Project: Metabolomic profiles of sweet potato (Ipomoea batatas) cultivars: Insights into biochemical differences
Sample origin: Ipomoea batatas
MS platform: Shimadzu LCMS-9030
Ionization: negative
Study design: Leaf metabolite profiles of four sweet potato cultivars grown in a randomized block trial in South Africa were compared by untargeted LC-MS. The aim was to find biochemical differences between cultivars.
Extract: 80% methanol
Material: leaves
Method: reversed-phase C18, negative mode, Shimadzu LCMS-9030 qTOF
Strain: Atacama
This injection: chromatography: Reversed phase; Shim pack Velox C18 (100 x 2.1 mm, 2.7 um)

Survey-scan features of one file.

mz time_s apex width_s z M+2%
772.0960 90 2.4e3 12 - -
719.1165 90 1.1e3 8 - -
715.1702 90 1.1e3 9 - -
178.9926 90 2.8e3 5 - -
353.5085 90 1.1e3 1 - -
179.0348 90 1.5e3 14 - -
455.0159 90 1.0e3 10 - -
745.1416 90 2.5e3 11 - -
411.0469 90 1.9e3 19 - -
452.0605 90 2.0e3 16 - -
751.1478 90 1.8e3 14 - -
731.1699 90 1.7e3 10 - -
435.0700 90 1.1e3 9 - -
437.0415 91 2.1e3 17 - -
353.6777 91 1.1e3 3 - -
353.6357 91 9.7e2 4 - -
356.0982 91 1.8e3 14 - -
353.5792 91 1.2e3 2 - -
773.0992 91 1.2e3 11 - -
498.0094 91 1.0e3 17 - -
354.3020 91 1.0e3 12 - -
351.0724 92 1.3e3 12 - -
452.0059 92 2.3e3 17 - -
454.0157 92 1.6e3 16 - -
443.0577 92 2.3e3 19 - -
413.0443 92 9.7e2 17 - -
178.9967 92 2.7e3 3 - -
367.0175 93 2.9e3 12 - -
203.0825 93 1.3e3 10 - -
353.3807 93 1.3e3 2 - -
442.9836 94 1.0e3 18 - -
691.1535 94 1.5e3 5 1 -
353.4848 95 1.1e3 2 - -
387.0004 95 2.6e3 18 - -
339.1301 95 1.2e3 4 - -
374.0372 96 1.3e3 8 - -
353.2227 97 1.3e3 6 - -
315.0728 97 1.9e3 10 - -
377.0789 99 1.4e3 23 - -
299.0776 99 1.2e3 10 - -
375.0308 99 2.3e3 8 - -
193.0512 100 1.1e3 9 - -
383.0620 101 1.9e3 8 - -
366.0221 102 2.1e3 3 - -
386.9948 103 1.4e3 3 - -
367.0090 103 1.5e3 2 - -
342.0916 104 3.3e3 12 1 -
353.0494 104 1.2e3 12 - -
461.1324 104 1.4e3 13 - -
447.1151 105 3.1e3 14 - -
286.0652 105 1.4e3 8 - -
219.0510 106 2.9e3 11 1 -
386.9888 106 1.4e3 3 - -
503.1413 108 2.5e3 12 - -
238.0720 111 1.1e3 7 - -
365.0175 112 2.3e3 1 - -
377.0852 114 9.8e2 2 - -
379.0661 114 1.5e3 14 - -
365.0120 116 2.6e3 3 - -
515.1414 116 1.1e3 11 - -
380.0670 117 1.0e3 12 - -
533.1311 118 3.4e3 21 - -
405.0596 120 1.6e3 10 - -
433.0451 120 1.6e3 11 - -
334.0702 120 2.1e3 10 - -
343.1027 121 1.9e3 15 - -
534.1345 122 1.2e3 12 - -
344.0998 122 2.0e3 11 - -
229.1558 123 9.9e2 5 - -
360.0810 125 1.8e3 15 - -
409.0760 125 1.2e3 16 - -
405.0837 126 2.8e3 9 - -
339.1300 126 2.4e3 14 - -
427.0649 127 1.7e3 14 - -
377.0653 130 1.5e3 9 - -
375.0700 130 2.0e3 15 - -
377.0855 132 9.8e2 8 - -
340.0760 132 1.1e3 9 - -
379.0345 133 1.3e3 12 - -
175.0609 134 1.2e3 8 - -
727.1955 135 2.1e3 20 - -
377.0787 135 1.1e3 2 - -
404.1651 135 1.1e3 10 - -
354.0915 135 3.5e3 14 - -
258.9918 136 1.2e3 17 - -
403.1614 136 3.9e3 18 - -
421.0753 136 1.0e3 11 - -
372.1308 137 1.1e3 8 - -
423.0020 139 1.0e3 2 - -
307.0257 139 1.0e3 11 - -
342.0887 140 2.2e3 13 - -
739.1745 140 2.1e3 9 1 -
120.9960 140 1.1e3 5 - -
332.0595 140 2.0e3 8 - -
285.0439 141 2.2e3 12 - -
467.0551 141 1.8e3 18 - -
469.0064 141 1.2e3 10 - -
371.0889 141 2.3e3 16 - -
497.0613 141 1.5e3 12 - -
208.0544 141 1.2e3 9 - -
